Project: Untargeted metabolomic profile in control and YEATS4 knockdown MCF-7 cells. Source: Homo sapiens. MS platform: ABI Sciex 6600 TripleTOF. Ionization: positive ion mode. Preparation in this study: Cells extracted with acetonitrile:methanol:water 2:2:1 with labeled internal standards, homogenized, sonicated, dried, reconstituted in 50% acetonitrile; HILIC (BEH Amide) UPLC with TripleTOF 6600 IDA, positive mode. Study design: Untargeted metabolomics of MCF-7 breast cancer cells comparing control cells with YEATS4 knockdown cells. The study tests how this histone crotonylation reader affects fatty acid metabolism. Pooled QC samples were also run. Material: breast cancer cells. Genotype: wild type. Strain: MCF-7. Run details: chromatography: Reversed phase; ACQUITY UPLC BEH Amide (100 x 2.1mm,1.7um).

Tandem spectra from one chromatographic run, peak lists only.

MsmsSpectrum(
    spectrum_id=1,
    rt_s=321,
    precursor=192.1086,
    mz=[192.1085,147.1068,146.0995,174.1067,152.0396,44.0589,45.0362,58.0661,74.0278,78.9885],
    h=[1.000,0.296,0.152,0.152,0.101,0.051,0.051,0.051,0.051,0.051]
)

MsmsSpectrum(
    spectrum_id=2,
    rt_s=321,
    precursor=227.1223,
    mz=[84.0843,98.0736,130.0498,85.0302,124.0904,210.0864,40.9623,57.0479,87.0494,95.0150],
    h=[1.000,0.842,0.294,0.235,0.177,0.177,0.118,0.118,0.118,0.118]
)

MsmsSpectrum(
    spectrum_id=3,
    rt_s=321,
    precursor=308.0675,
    mz=[76.0229,84.0469,188.0224,244.0566,58.9983,83.0987,86.9878,88.0238,98.0722,101.0591],
    h=[1.000,0.667,0.667,0.667,0.333,0.333,0.333,0.333,0.333,0.333]
)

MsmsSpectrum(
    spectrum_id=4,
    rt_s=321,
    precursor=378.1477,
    mz=[146.0706,76.0217,179.0630,231.0868,70.0678,162.0256,174.0640,71.0512,84.0469,116.0711],
    h=[1.000,0.963,0.363,0.363,0.272,0.272,0.272,0.181,0.181,0.181]
)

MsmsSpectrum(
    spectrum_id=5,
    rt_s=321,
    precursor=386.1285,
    mz=[154.0494,84.0456,257.0829,130.0546,311.0929,74.0061,323.0897,211.0694,220.0695,76.0413],
    h=[1.000,0.384,0.262,0.224,0.102,0.097,0.093,0.089,0.077,0.062]
)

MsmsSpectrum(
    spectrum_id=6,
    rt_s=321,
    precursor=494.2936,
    mz=[494.2897,154.0494,136.0818,366.1955,369.0977,66.9103,70.0078,90.8948,109.1050,133.9670],
    h=[1.000,0.365,0.146,0.146,0.146,0.073,0.073,0.073,0.073,0.073]
)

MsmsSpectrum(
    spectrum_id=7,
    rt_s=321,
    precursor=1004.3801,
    mz=[1004.3820,497.3596,428.0565,494.2865,395.2855,86.1118,185.9488,190.8251,201.2411,214.9356],
    h=[1.000,0.143,0.107,0.107,0.072,0.036,0.036,0.036,0.036,0.036]
)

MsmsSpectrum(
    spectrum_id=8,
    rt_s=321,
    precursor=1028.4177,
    mz=[1028.4193,1004.3597,332.9294,497.3690,876.9683,925.7345,973.9377,1025.2219,54.9832,67.0057],
    h=[1.000,0.069,0.015,0.015,0.015,0.015,0.015,0.015,0.008,0.008]
)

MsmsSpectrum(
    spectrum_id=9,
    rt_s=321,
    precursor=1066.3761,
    mz=[1066.3732,1028.4149,610.3975,870.0815,962.7640,97.0865,166.8480,178.2271,185.9450,261.1390],
    h=[1.000,0.369,0.034,0.034,0.034,0.017,0.017,0.017,0.017,0.017]
)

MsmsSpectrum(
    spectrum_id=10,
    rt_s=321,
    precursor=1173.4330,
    mz=[1173.4413,1066.3595,897.7745,1064.3319,59.0847,80.9022,183.0777,278.9447,304.3651,327.9122],
    h=[1.000,0.369,0.065,0.065,0.032,0.032,0.032,0.032,0.032,0.032]
)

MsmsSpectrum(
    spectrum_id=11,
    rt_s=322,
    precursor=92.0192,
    mz=[44.0504,45.0551,43.9246,74.0084,41.0288,42.0368,44.9212,46.0539,46.9952,50.0780],
    h=[1.000,0.270,0.135,0.135,0.116,0.116,0.116,0.116,0.116,0.116]
)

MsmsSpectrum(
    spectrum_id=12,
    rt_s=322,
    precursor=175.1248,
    mz=[70.0654,68.0509,86.0609,60.0565,58.0661,116.0725,130.1010,43.0285,71.0511],
    h=[1.000,0.535,0.508,0.099,0.059,0.059,0.059,0.035,0.035]
)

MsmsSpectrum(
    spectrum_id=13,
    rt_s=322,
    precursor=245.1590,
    mz=[245.1576,70.0666,100.0781,142.0342,58.0671,114.0570,60.0816,140.0697,59.0738,80.0524],
    h=[1.000,0.884,0.330,0.198,0.135,0.135,0.108,0.108,0.081,0.081]
)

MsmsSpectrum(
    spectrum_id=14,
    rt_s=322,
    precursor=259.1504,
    mz=[70.0678,60.0554,175.1242,116.0725,128.0048,245.1620,130.0994,140.0747,158.0979,71.0487],
    h=[1.000,0.896,0.855,0.779,0.334,0.334,0.250,0.250,0.250,0.167]
)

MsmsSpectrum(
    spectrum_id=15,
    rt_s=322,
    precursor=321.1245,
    mz=[104.0562,148.0646,130.0530,102.0560,84.0443,98.0638,146.0671,61.0122,56.0502,175.1279],
    h=[1.000,0.677,0.640,0.459,0.423,0.280,0.280,0.224,0.168,0.112]
)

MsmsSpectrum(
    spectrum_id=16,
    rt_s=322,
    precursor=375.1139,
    mz=[70.0666,104.0562,56.0492,47.9840,84.0481,90.0540,127.9365,130.0546,140.9142,162.1149],
    h=[1.000,1.000,0.667,0.333,0.333,0.333,0.333,0.333,0.333,0.333]
)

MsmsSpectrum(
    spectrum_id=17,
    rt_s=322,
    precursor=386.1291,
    mz=[154.0458,257.0804,130.0546,84.0455,311.0903,220.0631,240.0464,265.0825,323.0945,100.0261],
    h=[1.000,0.378,0.203,0.181,0.140,0.090,0.090,0.090,0.090,0.068]
)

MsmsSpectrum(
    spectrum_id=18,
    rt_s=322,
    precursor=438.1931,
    mz=[438.1876,154.0458,257.0759,84.0481,132.0737,160.9147,163.8319,258.1180,367.1534,45.0306],
    h=[1.000,0.237,0.237,0.158,0.158,0.158,0.158,0.158,0.158,0.079]
)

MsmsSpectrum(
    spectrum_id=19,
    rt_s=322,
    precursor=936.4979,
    mz=[936.4849,67.0023,438.2082,557.2542,56.0860,60.0554,120.9837,146.0247,185.0988,209.0954],
    h=[1.000,0.047,0.047,0.047,0.023,0.023,0.023,0.023,0.023,0.023]
)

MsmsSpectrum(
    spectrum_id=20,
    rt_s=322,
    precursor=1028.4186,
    mz=[1028.4143,936.5021,392.2594,40.9838,65.9412,108.0637,121.0146,148.8951,162.9445,185.9449],
    h=[1.000,0.129,0.025,0.012,0.012,0.012,0.012,0.012,0.012,0.012]
)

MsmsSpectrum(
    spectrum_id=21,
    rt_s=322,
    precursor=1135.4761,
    mz=[1135.4609,1028.4143,996.3271,1038.7291,1131.9452,118.0049,123.0063,290.8974,306.2804,318.2650],
    h=[1.000,0.103,0.014,0.014,0.014,0.007,0.007,0.007,0.007,0.007]
)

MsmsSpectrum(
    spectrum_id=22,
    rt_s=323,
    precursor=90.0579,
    mz=[44.0514],
    h=[1.000]
)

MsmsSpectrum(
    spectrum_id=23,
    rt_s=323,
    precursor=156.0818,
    mz=[110.0747,68.0510,83.0617,86.0624,93.0473,95.0631,82.0529,56.0503,81.0478,58.0662],
    h=[1.000,0.997,0.826,0.691,0.526,0.204,0.197,0.194,0.122,0.052]
)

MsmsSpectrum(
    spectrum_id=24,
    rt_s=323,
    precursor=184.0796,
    mz=[125.0034,71.0737,86.0976,98.9846,45.0325,60.0817,166.0703,83.0002,104.1109,111.0100],
    h=[1.000,0.481,0.442,0.381,0.165,0.145,0.091,0.073,0.073,0.073]
)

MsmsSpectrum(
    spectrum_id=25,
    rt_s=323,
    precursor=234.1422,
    mz=[85.0316,111.0485,60.0838,98.9776,146.0827,155.0734,173.0866,43.0194,73.0313,83.0501],
    h=[1.000,0.440,0.352,0.352,0.352,0.352,0.264,0.176,0.176,0.176]
)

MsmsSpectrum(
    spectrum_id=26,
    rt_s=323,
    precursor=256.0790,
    mz=[124.0452,45.0335,51.0554,60.0828,61.0287,85.0251,91.9228,106.1412,110.1130,123.0797],
    h=[1.000,0.667,0.333,0.333,0.333,0.333,0.333,0.333,0.333,0.333]
)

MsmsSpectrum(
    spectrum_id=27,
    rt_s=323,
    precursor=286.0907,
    mz=[94.9289,128.0019,62.8860,72.9148,73.0169,98.9776,110.0393,118.0937,147.9434,152.9543],
    h=[1.000,0.667,0.333,0.333,0.333,0.333,0.333,0.333,0.333,0.333]
)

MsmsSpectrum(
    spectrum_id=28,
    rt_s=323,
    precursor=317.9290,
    mz=[133.9362,217.0571,161.9739,182.8878,209.9155,136.0409,184.0395,225.9312,49.9519,70.0643],
    h=[1.000,0.800,0.600,0.600,0.600,0.400,0.400,0.400,0.200,0.200]
)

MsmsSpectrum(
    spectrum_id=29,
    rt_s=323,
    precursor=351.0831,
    mz=[351.0823,91.0571,145.0331,307.7904,62.9273,83.0335,90.0528,96.9496,132.0029,133.9883],
    h=[1.000,0.500,0.500,0.500,0.250,0.250,0.250,0.250,0.250,0.250]
)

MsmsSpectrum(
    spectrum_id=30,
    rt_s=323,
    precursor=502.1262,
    mz=[155.0314,258.0620,243.0567,140.0250,183.0247,212.0508,324.0684,399.1035,72.0868,136.0426],
    h=[1.000,0.762,0.460,0.345,0.345,0.345,0.345,0.345,0.230,0.230]
)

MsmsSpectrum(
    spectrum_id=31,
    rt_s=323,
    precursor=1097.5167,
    mz=[1097.5027,701.1958,795.7791,243.0414,245.0348,252.7972,268.3283,269.9699,296.0621,308.3158],
    h=[1.000,0.059,0.059,0.030,0.030,0.030,0.030,0.030,0.030,0.030]
)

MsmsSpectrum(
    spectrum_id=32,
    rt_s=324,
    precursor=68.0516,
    mz=[68.0510,40.1755,40.8041,41.0433,45.2156,59.3096,64.2260,42.0387,44.9316,46.0721],
    h=[1.000,0.200,0.200,0.200,0.200,0.200,0.200,0.171,0.171,0.171]
)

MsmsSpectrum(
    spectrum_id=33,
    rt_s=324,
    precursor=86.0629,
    mz=[68.0498,41.0397,58.0661,42.0369,44.0514,56.0503,57.0575,59.0113,69.0073,80.0425],
    h=[1.000,0.392,0.313,0.078,0.078,0.078,0.078,0.078,0.078,0.078]
)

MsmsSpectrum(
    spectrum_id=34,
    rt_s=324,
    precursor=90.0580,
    mz=[44.0505],
    h=[1.000]
)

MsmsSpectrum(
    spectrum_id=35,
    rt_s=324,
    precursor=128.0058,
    mz=[44.0505,55.0552,82.0694,79.9822,43.9191,56.9683,42.0360,45.0033,54.0359,56.0650],
    h=[1.000,0.303,0.233,0.140,0.093,0.093,0.047,0.047,0.047,0.047]
)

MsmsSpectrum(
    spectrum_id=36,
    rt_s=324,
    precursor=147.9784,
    mz=[74.0086,44.0505,88.0238,55.9819,46.9953,44.9806,58.0672,85.0886,83.9349,84.0843],
    h=[1.000,0.777,0.395,0.159,0.140,0.071,0.071,0.071,0.047,0.047]
)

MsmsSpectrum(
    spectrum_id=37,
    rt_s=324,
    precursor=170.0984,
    mz=[110.0732,124.0905,83.0604,96.0715,81.0477,109.0655,152.0865,84.0843,97.0755,128.0766],
    h=[1.000,0.263,0.120,0.093,0.049,0.049,0.049,0.039,0.039,0.039]
)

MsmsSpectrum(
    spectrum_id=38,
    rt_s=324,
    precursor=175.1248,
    mz=[70.0667,110.0761,60.0610,84.0856,116.0712,170.1170,42.0351,71.0524,72.0844,74.0086],
    h=[1.000,0.068,0.051,0.051,0.051,0.051,0.034,0.034,0.034,0.034]
)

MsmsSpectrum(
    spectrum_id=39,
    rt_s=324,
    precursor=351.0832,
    mz=[86.0624,98.9776,67.9640,72.0880,78.9861,94.9343,98.0528,112.0920,117.1365,132.0820],
    h=[1.000,1.000,0.500,0.500,0.500,0.500,0.500,0.500,0.500,0.500]
)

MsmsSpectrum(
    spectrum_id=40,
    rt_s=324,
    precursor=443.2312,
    mz=[213.1306,70.0667,292.1456,74.0618,264.1433,112.0399,116.0727,171.1212,407.2075,59.0037],
    h=[1.000,0.150,0.120,0.090,0.090,0.060,0.060,0.060,0.060,0.030]
)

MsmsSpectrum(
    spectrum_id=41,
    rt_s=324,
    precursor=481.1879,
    mz=[481.1864,131.8737,174.0623,213.1285,314.1869,384.1221,407.1423,80.0991,81.0376,95.1247],
    h=[1.000,0.362,0.362,0.362,0.362,0.362,0.362,0.181,0.181,0.181]
)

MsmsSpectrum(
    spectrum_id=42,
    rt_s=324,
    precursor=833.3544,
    mz=[833.3435,207.9856,220.9608,481.1895,622.6216,102.9127,134.9090,144.0109,170.0419,261.7914],
    h=[1.000,0.148,0.148,0.148,0.148,0.074,0.074,0.074,0.074,0.074]
)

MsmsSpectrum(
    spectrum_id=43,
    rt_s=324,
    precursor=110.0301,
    mz=[64.9715,45.0589,40.9938,44.0505,52.0585,59.0556,62.9875,83.0617,86.0989,110.0334],
    h=[1.000,0.450,0.150,0.150,0.150,0.150,0.150,0.150,0.150,0.150]
)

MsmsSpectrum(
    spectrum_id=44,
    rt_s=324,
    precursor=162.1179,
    mz=[60.0806,43.0203,58.0683,55.0542,85.0316,102.0960,44.0514,56.0492,57.0394,59.0718],
    h=[1.000,0.800,0.600,0.400,0.400,0.400,0.200,0.200,0.200,0.200]
)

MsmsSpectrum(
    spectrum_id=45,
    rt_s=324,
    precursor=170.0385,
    mz=[110.0732,83.0642,124.0890,128.0718,152.0848,56.9683,68.0486,111.0810,135.0723,139.0505],
    h=[1.000,0.104,0.104,0.104,0.078,0.052,0.052,0.052,0.052,0.052]
)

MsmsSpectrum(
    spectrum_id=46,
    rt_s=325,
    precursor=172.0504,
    mz=[40.9623,82.9989,44.0533,110.0791,170.1244],
    h=[1.000,0.066,0.044,0.044,0.044]
)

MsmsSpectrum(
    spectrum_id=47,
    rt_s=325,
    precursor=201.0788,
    mz=[98.9776,44.0496,99.9827,58.0683,66.0749,76.0978,81.0452,82.0134,83.0015,96.0853],
    h=[1.000,0.400,0.400,0.200,0.200,0.200,0.200,0.200,0.200,0.200]
)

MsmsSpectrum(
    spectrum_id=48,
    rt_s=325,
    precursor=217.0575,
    mz=[128.0050,56.9662,98.9790,70.0667,109.9965,81.9994,97.9944,72.9617,83.0514,40.9695],
    h=[1.000,0.590,0.410,0.328,0.328,0.246,0.246,0.164,0.164,0.082]
)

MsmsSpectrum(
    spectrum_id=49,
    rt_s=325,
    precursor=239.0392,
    mz=[98.9804,128.0034,96.0825,110.0997,137.0641,198.1135,150.0620,154.1682,156.8654,157.0291],
    h=[1.000,0.500,0.250,0.250,0.250,0.250,0.214,0.214,0.214,0.214]
)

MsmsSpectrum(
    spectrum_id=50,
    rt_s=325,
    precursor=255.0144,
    mz=[98.9762,110.0761,196.0656,75.0033,113.9866,121.9768,131.9997,188.2115,213.8103,219.9738],
    h=[1.000,0.500,0.500,0.250,0.250,0.250,0.250,0.250,0.250,0.250]
)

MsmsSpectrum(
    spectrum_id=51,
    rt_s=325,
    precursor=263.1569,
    mz=[132.0820,90.0581,44.0505],
    h=[1.000,0.370,0.046]
)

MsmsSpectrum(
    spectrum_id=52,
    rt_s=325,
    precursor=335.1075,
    mz=[132.0804,90.0581],
    h=[1.000,0.300]
)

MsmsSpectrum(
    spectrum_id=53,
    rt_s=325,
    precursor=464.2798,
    mz=[464.2864,287.1659,245.1338,377.1988,419.2345,429.2353,58.9228,73.0493,90.0594,101.9540],
    h=[1.000,0.313,0.157,0.157,0.157,0.157,0.078,0.078,0.078,0.078]
)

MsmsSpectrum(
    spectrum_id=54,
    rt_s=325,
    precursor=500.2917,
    mz=[268.1694,367.2374,500.2980,132.0804,155.0804,233.1189,339.2574,464.2894,61.9699,72.0498],
    h=[1.000,1.000,1.000,0.500,0.500,0.500,0.500,0.500,0.250,0.250]
)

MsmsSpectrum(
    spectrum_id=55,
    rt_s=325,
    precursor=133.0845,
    mz=[44.0514,45.0542,43.0314,90.0581,91.0598,88.0621,73.0613],
    h=[1.000,0.708,0.348,0.093,0.092,0.043,0.030]
)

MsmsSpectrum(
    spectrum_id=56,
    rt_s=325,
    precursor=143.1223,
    mz=[44.0496,45.0476,90.0554,91.0598,43.0175,57.8960,69.0551,84.0805,115.1012,133.9200],
    h=[1.000,0.318,0.318,0.318,0.159,0.159,0.159,0.159,0.159,0.159]
)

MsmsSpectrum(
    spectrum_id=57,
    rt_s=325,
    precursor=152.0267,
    mz=[63.0042,42.0178,44.0524,56.0492,59.0502,69.9444,72.0844,83.0360,107.0800,109.0508],
    h=[1.000,0.500,0.500,0.500,0.500,0.500,0.500,0.500,0.500,0.500]
)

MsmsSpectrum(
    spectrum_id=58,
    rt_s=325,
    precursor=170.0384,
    mz=[110.0732,68.0510,124.0906,126.0362,153.0760,47.0290,55.0531,56.0450,69.0446,71.9532],
    h=[1.000,0.118,0.118,0.118,0.118,0.059,0.059,0.059,0.059,0.059]
)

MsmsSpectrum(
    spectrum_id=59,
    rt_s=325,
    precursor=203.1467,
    mz=[84.0830,114.0932,72.0820,143.1202,60.0457,70.0702,55.0542],
    h=[1.000,0.709,0.398,0.224,0.044,0.040,0.034]
)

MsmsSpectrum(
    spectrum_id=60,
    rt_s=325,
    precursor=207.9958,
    mz=[114.0947,84.0818,72.0844,193.1581,192.1477,59.0502,123.0719,129.9747,143.1252,178.1316],
    h=[1.000,0.920,0.461,0.461,0.346,0.231,0.231,0.231,0.231,0.231]
)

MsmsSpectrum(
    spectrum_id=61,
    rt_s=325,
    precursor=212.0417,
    mz=[98.9804,152.0172,71.9556,109.9950,184.0070,52.0220,54.9864,56.9683,60.9431,62.9094],
    h=[1.000,0.562,0.375,0.375,0.375,0.188,0.188,0.188,0.188,0.188]
)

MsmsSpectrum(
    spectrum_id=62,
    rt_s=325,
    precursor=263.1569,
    mz=[132.0820,90.0581,44.0505],
    h=[1.000,0.364,0.039]
)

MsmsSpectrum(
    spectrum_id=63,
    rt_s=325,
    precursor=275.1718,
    mz=[132.0836,90.0594],
    h=[1.000,0.292]
)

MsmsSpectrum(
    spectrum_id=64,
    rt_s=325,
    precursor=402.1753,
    mz=[90.0568,44.0496,170.0382,46.0101,73.0289,96.8597,97.0285,128.0098,132.0836,133.1194],
    h=[1.000,0.298,0.149,0.074,0.074,0.074,0.074,0.074,0.074,0.074]
)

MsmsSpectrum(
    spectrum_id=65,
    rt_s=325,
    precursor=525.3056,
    mz=[132.0804,263.1552],
    h=[1.000,0.287]
)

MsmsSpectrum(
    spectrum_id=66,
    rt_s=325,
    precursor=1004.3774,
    mz=[132.0804,1004.3741,263.1598,170.0346,292.0280,428.0453,497.3569,595.3328],
    h=[1.000,0.454,0.208,0.055,0.055,0.055,0.055,0.055]
)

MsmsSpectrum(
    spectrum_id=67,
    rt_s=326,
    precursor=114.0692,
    mz=[44.0505,41.0397,43.0351,58.0672,70.0703,114.0707,40.9299,42.0415,48.9635,52.9864],
    h=[1.000,0.126,0.126,0.063,0.063,0.063,0.054,0.054,0.054,0.054]
)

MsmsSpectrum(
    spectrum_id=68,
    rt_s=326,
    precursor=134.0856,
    mz=[44.0505,43.0295,45.0542,92.0590,87.0810,46.0578],
    h=[1.000,0.229,0.147,0.092,0.041,0.031]
)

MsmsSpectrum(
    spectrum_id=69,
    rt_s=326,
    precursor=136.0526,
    mz=[119.0379,92.0240,91.0558,109.0156,77.0435,94.0369,117.9869,134.0860,43.0314,44.0328],
    h=[1.000,0.750,0.500,0.500,0.250,0.250,0.250,0.250,0.214,0.214]
)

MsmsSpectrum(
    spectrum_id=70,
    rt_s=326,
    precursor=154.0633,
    mz=[136.0541,137.0592,42.9494,44.0487,45.9120,47.0637,52.9792,54.0029,56.9016,59.0286],
    h=[1.000,1.000,0.857,0.857,0.857,0.857,0.857,0.857,0.857,0.857]
)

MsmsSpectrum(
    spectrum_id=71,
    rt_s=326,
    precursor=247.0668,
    mz=[98.9875,80.9757],
    h=[1.000,0.052]
)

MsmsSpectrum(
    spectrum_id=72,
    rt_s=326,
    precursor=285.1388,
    mz=[136.0525,98.9861,154.0636],
    h=[1.000,0.318,0.213]
)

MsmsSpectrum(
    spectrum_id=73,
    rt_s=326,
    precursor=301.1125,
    mz=[170.0402,136.0508,152.0259,126.0363,154.0670,265.0785,82.9938,132.0789,194.0499,222.0821],
    h=[1.000,0.954,0.511,0.294,0.235,0.177,0.118,0.118,0.118,0.118]
)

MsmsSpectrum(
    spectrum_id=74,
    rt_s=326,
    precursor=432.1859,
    mz=[170.0365,152.0294,283.0938,265.0876],
    h=[1.000,0.080,0.047,0.044]
)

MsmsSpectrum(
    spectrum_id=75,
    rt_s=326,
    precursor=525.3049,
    mz=[132.0821,263.1554,170.0420],
    h=[1.000,0.269,0.035]
)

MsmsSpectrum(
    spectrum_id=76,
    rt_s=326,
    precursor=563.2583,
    mz=[170.0365,301.1085,283.0938,378.1385,396.1555,414.1655,132.0789,265.0831,432.1813,263.1531],
    h=[1.000,0.410,0.240,0.133,0.116,0.110,0.095,0.045,0.037,0.031]
)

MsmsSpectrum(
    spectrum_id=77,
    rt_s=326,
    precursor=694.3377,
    mz=[170.0347,301.1158,432.1842,414.1684,396.1639,563.2563,378.1440,110.1248,132.0853,263.1577],
    h=[1.000,0.835,0.359,0.172,0.079,0.079,0.063,0.032,0.032,0.032]
)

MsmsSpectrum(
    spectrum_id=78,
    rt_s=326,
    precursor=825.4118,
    mz=[432.1901,301.1134,563.2596,170.0365],
    h=[1.000,0.276,0.193,0.098]
)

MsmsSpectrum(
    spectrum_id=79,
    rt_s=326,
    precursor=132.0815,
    mz=[44.0524,43.0314,90.0582],
    h=[1.000,0.434,0.117]
)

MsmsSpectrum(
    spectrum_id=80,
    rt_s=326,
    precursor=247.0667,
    mz=[98.9875,80.9757],
    h=[1.000,0.038]
)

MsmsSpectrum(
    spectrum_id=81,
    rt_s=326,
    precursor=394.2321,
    mz=[98.9861,132.0789,80.9732,57.0352],
    h=[1.000,0.337,0.085,0.043]
)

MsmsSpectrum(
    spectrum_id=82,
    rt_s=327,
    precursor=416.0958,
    mz=[154.0636,136.0508,223.1200,170.0383,249.9986,249.0995,306.0277,267.1142],
    h=[1.000,0.273,0.083,0.070,0.065,0.052,0.050,0.033]
)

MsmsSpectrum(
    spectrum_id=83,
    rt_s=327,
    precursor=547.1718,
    mz=[154.0636,285.1287,170.0383,267.1188,306.0253,324.0356,380.1800,398.1833,362.1758,136.0508],
    h=[1.000,0.590,0.244,0.179,0.152,0.150,0.110,0.105,0.073,0.050]
)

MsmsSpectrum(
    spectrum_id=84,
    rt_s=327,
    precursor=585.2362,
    mz=[323.0927,322.9866,192.0212,361.9966,454.1526,154.0618,170.0457,305.0721,436.1492,132.0772],
    h=[1.000,0.819,0.687,0.603,0.227,0.160,0.096,0.096,0.096,0.064]
)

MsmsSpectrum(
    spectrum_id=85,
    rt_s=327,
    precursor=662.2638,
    mz=[285.1382,400.1263,382.1033,531.1798,154.0670,170.0383,513.1866,324.0432,493.1225,495.1719],
    h=[1.000,0.805,0.634,0.420,0.321,0.321,0.321,0.240,0.240,0.240]
)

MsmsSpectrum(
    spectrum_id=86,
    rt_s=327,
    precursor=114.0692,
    mz=[44.0496,43.0314,41.0379,68.0533,69.0341],
    h=[1.000,0.137,0.055,0.033,0.033]
)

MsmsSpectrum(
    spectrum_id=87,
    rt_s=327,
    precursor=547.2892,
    mz=[154.0635,285.1357,170.0346,132.0820,267.1141,324.0355,306.0251,380.1743,398.1887,136.0524],
    h=[1.000,0.553,0.126,0.099,0.091,0.091,0.083,0.081,0.075,0.041]
)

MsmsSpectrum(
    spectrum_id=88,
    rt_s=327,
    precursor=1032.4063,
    mz=[1032.4130,525.3943,170.0346,154.0635,285.1428,428.0656,106.0760,132.0788,172.9313,211.0308],
    h=[1.000,0.171,0.120,0.091,0.091,0.091,0.060,0.060,0.060,0.060]
)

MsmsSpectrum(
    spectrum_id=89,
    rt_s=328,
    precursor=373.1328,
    mz=[141.0530,198.0740,244.0810,70.0679,84.0470,162.0293,203.0496,207.0685,76.0402,81.0579],
    h=[1.000,0.547,0.547,0.438,0.438,0.438,0.438,0.438,0.328,0.328]
)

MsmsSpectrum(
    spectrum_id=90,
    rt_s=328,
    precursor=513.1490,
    mz=[132.0804,90.0568],
    h=[1.000,0.052]
)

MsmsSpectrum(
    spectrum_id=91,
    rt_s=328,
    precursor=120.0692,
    mz=[56.0513,74.0617,57.0351],
    h=[1.000,0.172,0.144]
)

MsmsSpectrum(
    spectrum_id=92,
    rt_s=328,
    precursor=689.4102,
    mz=[56.0502,74.0617,470.2431,57.0341,541.2902,371.1768],
    h=[1.000,0.294,0.254,0.139,0.132,0.064]
)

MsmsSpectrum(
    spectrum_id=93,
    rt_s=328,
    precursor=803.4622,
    mz=[132.0786,803.4518,195.9827,470.2492,735.3088,48.9998,100.9912,249.2099,409.0895,463.1207],
    h=[1.000,0.429,0.149,0.149,0.149,0.099,0.099,0.099,0.099,0.099]
)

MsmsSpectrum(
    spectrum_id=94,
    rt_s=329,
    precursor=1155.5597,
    mz=[1155.5480,1036.2534,66.0292,132.0802,159.9748,174.0899,249.3142,266.7625,413.7359,644.0816],
    h=[1.000,0.050,0.033,0.033,0.033,0.033,0.033,0.033,0.033,0.033]
)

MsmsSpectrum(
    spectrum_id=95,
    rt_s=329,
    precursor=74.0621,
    mz=[56.0523,57.0341,43.0212,44.0523,45.0353,42.0360,74.0617,46.0692,53.9977,59.0436],
    h=[1.000,0.956,0.227,0.182,0.182,0.136,0.136,0.091,0.091,0.091]
)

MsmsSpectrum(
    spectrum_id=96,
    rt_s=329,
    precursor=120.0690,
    mz=[56.0513,74.0617,57.0351],
    h=[1.000,0.172,0.157]
)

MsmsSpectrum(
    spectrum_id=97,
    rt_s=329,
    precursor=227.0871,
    mz=[84.0829,124.0920,110.0745,56.0492,72.9580,84.9939,113.9880,53.9522,58.0051,82.0171],
    h=[1.000,0.221,0.166,0.110,0.110,0.110,0.110,0.055,0.055,0.055]
)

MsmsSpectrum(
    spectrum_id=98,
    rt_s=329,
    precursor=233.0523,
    mz=[113.9910,71.9531,72.9652,101.0647,132.0043,48.9113,56.0776,56.9693,59.0080,59.9738],
    h=[1.000,0.253,0.253,0.253,0.253,0.126,0.126,0.126,0.126,0.126]
)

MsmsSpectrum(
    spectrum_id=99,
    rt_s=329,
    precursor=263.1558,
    mz=[132.0819,90.0567,44.0504],
    h=[1.000,0.357,0.040]
)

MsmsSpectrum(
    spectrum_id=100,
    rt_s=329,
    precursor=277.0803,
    mz=[132.0802,113.9910,90.0593,189.0277,69.9984,72.9592,84.0855,126.1292,158.0167,198.9767],
    h=[1.000,0.787,0.350,0.289,0.069,0.069,0.069,0.069,0.069,0.069]
)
